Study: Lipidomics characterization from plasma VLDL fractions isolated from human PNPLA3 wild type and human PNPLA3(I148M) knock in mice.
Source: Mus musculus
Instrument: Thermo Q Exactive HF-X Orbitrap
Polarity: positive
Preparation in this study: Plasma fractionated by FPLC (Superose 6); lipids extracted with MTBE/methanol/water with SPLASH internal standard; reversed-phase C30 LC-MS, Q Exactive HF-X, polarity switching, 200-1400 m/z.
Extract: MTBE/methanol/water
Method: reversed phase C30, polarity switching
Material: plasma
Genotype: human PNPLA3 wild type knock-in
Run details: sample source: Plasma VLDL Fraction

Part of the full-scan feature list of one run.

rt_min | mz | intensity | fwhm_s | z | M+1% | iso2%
3.05 | 459.452 | 9.5e6 | 9 | 1 | 31 | 5
3.11 | 600.469 | 6.2e5 | 151 | - | - | -
3.11 | 644.495 | 5.2e5 | 154 | 1 | 36 | 9
3.14 | 415.426 | 6.2e5 | 12 | 1 | 30 | -
3.17 | 556.442 | 7.6e5 | 106 | 1 | 32 | 8
3.20 | 512.416 | 8.4e5 | 98 | 1 | 31 | 5
3.20 | 496.340 | 5.3e5 | 10 | 1 | 24 | -
3.25 | 468.390 | 7.5e5 | 147 | 1 | 29 | -
3.37 | 529.400 | 2.3e7 | 10 | 1 | 29 | 5
3.37 | 464.359 | 1.7e6 | 11 | 1 | 26 | -
3.37 | 360.362 | 6.9e5 | 13 | 1 | 28 | -
3.38 | 528.394 | 1.5e6 | 11 | - | - | -
3.50 | 588.447 | 5.8e5 | 9 | 1 | 41 | 8
3.52 | 487.353 | 1.4e6 | 9 | 1 | 25 | 6
3.55 | 544.421 | 1.0e6 | 8 | 1 | 31 | -
3.56 | 425.287 | 6.2e5 | 12 | 1 | 26 | -
3.56 | 415.426 | 6.0e5 | 12 | 1 | 29 | -
3.58 | 420.332 | 6.1e5 | 12 | 1 | 29 | -
3.59 | 500.395 | 1.5e6 | 9 | 1 | 32 | 6
3.65 | 456.368 | 1.8e6 | 8 | 1 | 28 | 4
3.68 | 654.333 | 7.7e5 | 12 | 1 | 37 | -
3.70 | 412.342 | 1.3e6 | 8 | 1 | 29 | -
3.88 | 636.424 | 9.8e5 | 20 | 1 | 35 | 7
4.16 | 358.368 | 8.5e5 | 9 | 1 | 28 | -
4.29 | 284.295 | 1.1e6 | 183 | - | - | -
4.29 | 312.362 | 5.8e5 | 11 | 1 | 24 | -
4.38 | 369.384 | 1.2e6 | 11 | 1 | 24 | -
4.68 | 672.526 | 5.7e5 | 64 | 1 | 37 | -
4.76 | 628.500 | 7.7e5 | 58 | 1 | 34 | -
4.82 | 584.474 | 8.7e5 | 60 | 1 | 36 | 9
4.89 | 540.447 | 1.1e6 | 53 | 1 | 28 | 7
4.89 | 354.300 | 7.8e5 | 10 | 1 | 21 | -
4.98 | 496.421 | 1.1e6 | 18 | 1 | 27 | -
5.04 | 452.395 | 8.6e5 | 20 | 1 | 30 | -
5.16 | 408.368 | 6.4e5 | 15 | 1 | 26 | -
5.37 | 383.444 | 4.8e5 | 86 | 1 | 15 | -
5.59 | 382.441 | 1.7e6 | 86 | - | - | -
6.14 | 339.287 | 6.8e5 | 9 | 1 | 22 | -
6.15 | 379.014 | 7.4e5 | 4 | - | - | -
6.15 | 242.035 | 7.0e5 | 4 | - | - | -
6.15 | 573.901 | 5.5e5 | 4 | - | - | -
6.15 | 261.066 | 5.3e5 | 4 | - | - | -
6.46 | 284.295 | 4.2e6 | 8 | 1 | 20 | 2
6.83 | 454.293 | 7.0e5 | 7 | 1 | 32 | -
6.85 | 391.284 | 4.5e6 | 8 | 1 | 25 | 3
6.85 | 413.266 | 3.1e6 | 8 | 1 | 25 | 3
6.97 | 393.298 | 1.3e6 | 6 | 1 | 24 | -
6.97 | 371.316 | 7.3e5 | 6 | 1 | 24 | -
7.31 | 723.602 | 7.1e6 | 46 | 1 | 49 | 13
7.31 | 699.604 | 1.0e6 | 45 | 1 | 51 | -
7.31 | 745.657 | 6.1e5 | 45 | - | - | -
7.32 | 701.620 | 1.6e7 | 46 | 1 | 49 | -
7.32 | 721.586 | 7.4e5 | 43 | 1 | 54 | -
7.32 | 790.687 | 5.8e5 | 44 | - | - | -
7.37 | 789.684 | 1.2e6 | 45 | - | - | -
7.37 | 718.647 | 8.9e5 | 45 | - | - | -
7.41 | 703.631 | 5.2e6 | 106 | 1 | 37 | -
7.47 | 681.651 | 6.5e6 | 99 | 1 | 46 | 12
7.68 | 312.326 | 1.8e6 | 6 | 1 | 24 | -
7.68 | 705.639 | 5.0e5 | 79 | - | - | -
8.25 | 360.324 | 5.2e5 | 106 | - | - | -
8.27 | 338.342 | 1.5e6 | 153 | - | - | -
8.30 | 312.326 | 9.1e5 | 6 | 1 | 20 | -
8.43 | 729.651 | 5.6e5 | 57 | 1 | 57 | -
9.71 | 466.535 | 5.1e5 | 7 | 1 | 41 | -
9.93 | 393.339 | 5.9e5 | 9 | - | - | -
10.30 | 657.594 | 2.6e6 | 39 | 1 | 45 | 22
10.32 | 679.575 | 1.6e6 | 38 | 1 | 42 | 12
10.32 | 637.625 | 6.0e5 | 35 | - | - | -
10.54 | 801.599 | 6.9e5 | 10 | 1 | 47 | 14
10.58 | 493.473 | 6.0e5 | 263 | - | - | -
10.61 | 531.408 | 8.5e5 | 7 | 1 | 32 | -
10.61 | 553.390 | 5.0e5 | 6 | 1 | 37 | -
10.83 | 683.609 | 6.8e5 | 48 | 1 | 47 | -
11.01 | 801.599 | 7.4e5 | 10 | 1 | 45 | 15
11.33 | 494.566 | 2.2e6 | 8 | 1 | 39 | 9
11.82 | 255.106 | 5.0e5 | 226 | - | - | -
12.10 | 703.655 | 1.7e6 | 22 | 1 | 24 | -
12.19 | 687.635 | 6.5e6 | 29 | - | - | -
12.24 | 688.640 | 2.2e6 | 26 | 1 | 26 | 5
12.25 | 707.607 | 1.6e7 | 31 | 1 | 48 | 12
12.25 | 744.673 | 5.3e5 | 32 | - | - | -
12.28 | 702.652 | 4.3e6 | 26 | - | - | -
12.28 | 667.614 | 1.5e6 | 25 | 1 | 47 | 16
12.28 | 703.577 | 1.1e6 | 11 | 1 | 45 | -
12.29 | 685.625 | 2.7e7 | 26 | 1 | 51 | -
12.29 | 665.656 | 7.9e6 | 23 | 1 | 45 | 12
12.29 | 806.570 | 7.7e6 | 11 | 1 | 55 | 17
12.29 | 773.688 | 3.5e6 | 28 | 1 | 50 | -
12.29 | 832.586 | 9.5e5 | 10 | 1 | 70 | 20
12.29 | 209.101 | 7.0e5 | 19 | - | - | -
12.31 | 376.395 | 7.5e6 | 7 | 1 | 31 | 5
12.32 | 267.106 | 5.0e6 | 12 | 1 | 9 | -
12.32 | 253.091 | 5.0e6 | 12 | 1 | 9 | 7
12.32 | 225.096 | 2.8e6 | 10 | 1 | 8 | -
12.34 | 211.117 | 1.1e6 | 14 | - | - | -
12.35 | 738.647 | 8.1e7 | 7 | 1 | 46 | 11
12.35 | 760.629 | 3.8e6 | 6 | 1 | 44 | 13
12.35 | 521.505 | 6.4e5 | 208 | 1 | 37 | -
12.35 | 745.697 | 6.1e5 | 29 | 1 | 54 | -
